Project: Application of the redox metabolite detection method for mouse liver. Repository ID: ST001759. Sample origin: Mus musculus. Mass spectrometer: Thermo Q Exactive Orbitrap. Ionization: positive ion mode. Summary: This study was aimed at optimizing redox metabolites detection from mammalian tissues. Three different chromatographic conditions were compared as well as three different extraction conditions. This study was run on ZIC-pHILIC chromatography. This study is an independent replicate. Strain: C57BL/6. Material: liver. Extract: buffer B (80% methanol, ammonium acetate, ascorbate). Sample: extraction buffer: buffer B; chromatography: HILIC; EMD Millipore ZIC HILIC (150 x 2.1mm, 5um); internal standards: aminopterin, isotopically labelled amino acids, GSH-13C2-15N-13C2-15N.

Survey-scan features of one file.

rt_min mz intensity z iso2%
1.02 866.813 3.8e4 - -
1.02 411.179 3.1e4 - -
1.02 185.154 3.1e4 - -
1.02 741.679 2.8e4 - -
1.02 891.818 2.5e4 - -
1.02 157.122 2.4e4 - -
1.05 266.915 4.1e4 - -
1.05 306.300 3.8e4 - -
1.05 249.206 3.2e4 - -
1.05 74.104 3.2e4 - -
1.05 319.284 2.8e4 - -
1.05 103.956 2.0e4 - -
1.07 853.802 3.5e4 - -
1.07 280.105 3.3e4 - -
1.07 369.351 2.8e4 - -
1.07 136.076 2.6e4 - -
1.07 186.953 2.4e4 - -
1.07 102.055 2.2e4 - -
1.10 332.999 3.4e4 - -
1.10 229.086 2.9e4 - -
1.12 444.309 4.1e4 - -
1.12 417.377 3.3e4 - -
1.12 287.221 3.1e4 - -
1.12 517.389 3.1e4 - -
1.12 172.097 3.0e4 - -
1.12 220.178 2.6e4 - -
1.12 112.076 2.3e4 - -
1.15 892.829 4.0e4 - -
1.15 200.201 3.0e4 - -
1.15 888.799 2.4e4 - -
1.15 153.128 2.2e4 - -
1.17 339.311 5.1e4 - -
1.17 122.060 3.4e4 - -
1.17 277.237 3.1e4 - -
1.17 337.143 3.1e4 - -
1.17 217.107 3.0e4 - -
1.17 464.144 2.4e4 - -
1.17 336.105 2.1e4 - -
1.20 127.075 3.0e4 - -
1.20 123.080 2.9e4 - -
1.20 860.768 2.6e4 - -
1.22 238.180 2.4e4 - -
1.22 550.218 2.2e4 - -
1.25 225.196 3.5e4 - -
1.25 898.783 3.2e4 - -
1.25 138.055 3.2e4 - -
1.25 392.373 2.8e4 - -
1.25 522.281 2.6e4 - -
1.25 847.755 2.6e4 - -
1.27 142.086 2.7e4 - -
1.30 358.201 4.8e4 - -
1.30 314.146 2.9e4 - -
1.30 432.387 2.5e4 - -
1.32 340.268 2.9e4 - -
1.32 293.196 2.1e4 - -
1.32 384.310 2.0e4 - -
1.35 358.980 3.7e4 - -
1.35 115.075 3.2e4 - -
1.35 109.101 3.2e4 - -
1.35 151.012 3.0e4 - -
1.35 360.311 3.0e4 - -
1.37 168.123 3.7e4 - -
1.37 123.117 3.3e4 - -
1.37 333.300 2.9e4 - -
1.37 275.258 2.9e4 - -
1.37 125.096 2.8e4 - -
1.37 170.118 2.6e4 - -
1.37 927.818 2.2e4 - -
1.40 362.210 3.2e4 - -
1.40 405.300 2.8e4 - -
1.40 209.013 2.8e4 - -
1.40 197.154 2.5e4 - -
1.40 445.120 2.5e4 - -
1.40 102.055 2.4e4 - -
1.42 74.094 1.3e5 - -
1.42 247.227 2.8e4 - -
1.42 139.075 2.5e4 - -
1.45 332.005 2.9e4 - -
1.47 685.203 3.7e4 - -
1.47 279.180 3.1e4 - -
1.47 473.343 2.7e4 - -
1.47 198.113 2.6e4 - -
1.47 626.534 2.6e4 - -
1.47 193.159 2.6e4 - -
1.47 177.112 2.2e4 - -
1.50 364.136 4.1e4 - -
1.50 240.142 3.4e4 - -
1.50 713.647 3.4e4 - -
1.50 317.149 2.7e4 - -
1.50 376.060 2.6e4 - -
1.50 131.118 2.6e4 - -
1.50 445.332 2.6e4 - -
1.50 392.168 2.4e4 - -
1.50 432.388 2.3e4 - -
1.50 87.044 2.2e4 - -
1.52 172.141 2.7e4 - -
1.52 472.363 2.7e4 - -
1.52 305.171 2.5e4 - -
1.52 181.122 2.3e4 - -
1.52 128.071 2.2e4 - -
1.55 164.067 3.8e4 - -
1.55 159.157 3.7e4 - -
1.55 212.165 2.4e4 - -
1.55 177.091 2.3e4 - -
1.57 934.873 3.7e4 - -
1.57 226.097 3.4e4 - -
1.57 708.512 2.8e4 - -
1.60 74.099 1.6e5 - -
1.60 274.910 4.6e4 - -
1.60 449.294 4.5e4 - -
1.60 168.946 4.0e4 - -
1.60 186.185 3.3e4 - -
1.60 422.338 3.1e4 - -
1.60 174.112 2.8e4 - -
1.60 280.162 2.6e4 - -
1.60 155.118 2.4e4 - -
1.60 847.756 2.4e4 - -
1.62 346.310 2.7e4 - -
1.62 250.892 2.6e4 - -
1.62 252.159 2.5e4 - -
1.62 278.269 2.3e4 - -
1.65 357.282 3.2e4 - -
1.65 273.253 3.1e4 - -
1.67 244.191 3.9e4 - -
1.70 74.099 6.2e4 - -
1.72 820.615 1.4e5 - -
1.72 238.199 5.1e4 - -
1.75 651.534 1.1e5 - -
1.75 928.589 1.0e5 - -
1.75 361.273 1.0e5 - -
1.75 178.123 9.0e4 - -
1.75 100.510 9.0e4 - -
1.75 311.258 7.8e4 - -
1.75 380.241 7.5e4 - -
1.77 660.554 1.8e5 - -
1.77 880.587 1.7e5 - -
1.77 687.573 1.7e5 - -
1.77 612.554 1.2e5 - -
1.77 313.273 1.2e5 - -
1.80 684.554 1.8e5 - -
1.80 664.461 1.6e5 - -
1.80 748.525 1.6e5 - -
1.82 788.518 1.7e5 - -
1.82 862.627 1.5e5 - -
1.82 92.620 1.3e5 - -
1.82 201.641 1.1e5 - -
1.82 85.057 1.1e5 - -
1.82 84.731 1.1e5 - -
1.82 270.229 1.1e5 - -
1.82 92.283 1.0e5 - -
1.82 92.285 9.1e4 - -
1.82 489.358 9.0e4 - -
1.82 90.288 7.8e4 - -
1.82 512.415 7.1e4 - -
1.85 371.100 1.5e5 - -
1.85 772.548 1.4e5 - -
1.85 788.545 1.4e5 1 -
1.85 92.844 1.3e5 - -
1.85 89.394 1.3e5 - -
1.85 85.058 1.2e5 - -
1.85 84.171 1.2e5 - -
1.85 720.588 1.2e5 - -
1.85 85.393 1.2e5 - -
1.85 824.614 1.2e5 - -
1.85 82.278 1.1e5 - -
1.85 82.280 1.1e5 - -
1.85 87.621 1.0e5 - -
1.85 195.641 9.2e4 - -
1.85 704.520 9.1e4 - -
1.87 752.518 1.8e5 - -
1.87 84.732 1.4e5 - -
1.87 89.393 1.3e5 - -
1.87 85.394 1.2e5 - -
1.87 92.619 1.1e5 - -
1.87 81.617 1.1e5 - -
1.87 613.560 7.0e4 - -
1.90 81.393 1.6e5 - -
1.90 189.641 1.5e5 - -
1.90 538.163 1.5e5 - -
1.90 81.618 1.2e5 - -
1.90 81.506 1.1e5 - -
1.90 81.504 1.1e5 - -
1.90 90.290 1.0e5 - -
1.90 115.095 9.1e4 - -
1.90 87.622 6.9e4 - -
1.92 766.573 1.3e5 - -
1.92 468.389 1.2e5 - -
1.92 89.952 1.2e5 - -
1.92 380.337 1.1e5 - -
1.92 689.558 1.1e5 - -
1.92 92.843 1.0e5 - -
1.92 816.639 8.9e4 - -
1.95 87.623 6.5e4 - -
1.97 332.206 1.9e5 - -
1.97 476.394 1.5e5 - -
1.97 317.211 1.5e5 - -
1.97 235.169 1.3e5 - -
1.97 339.252 1.2e5 - -
1.97 701.558 1.1e5 - -
1.97 157.134 8.5e4 - -
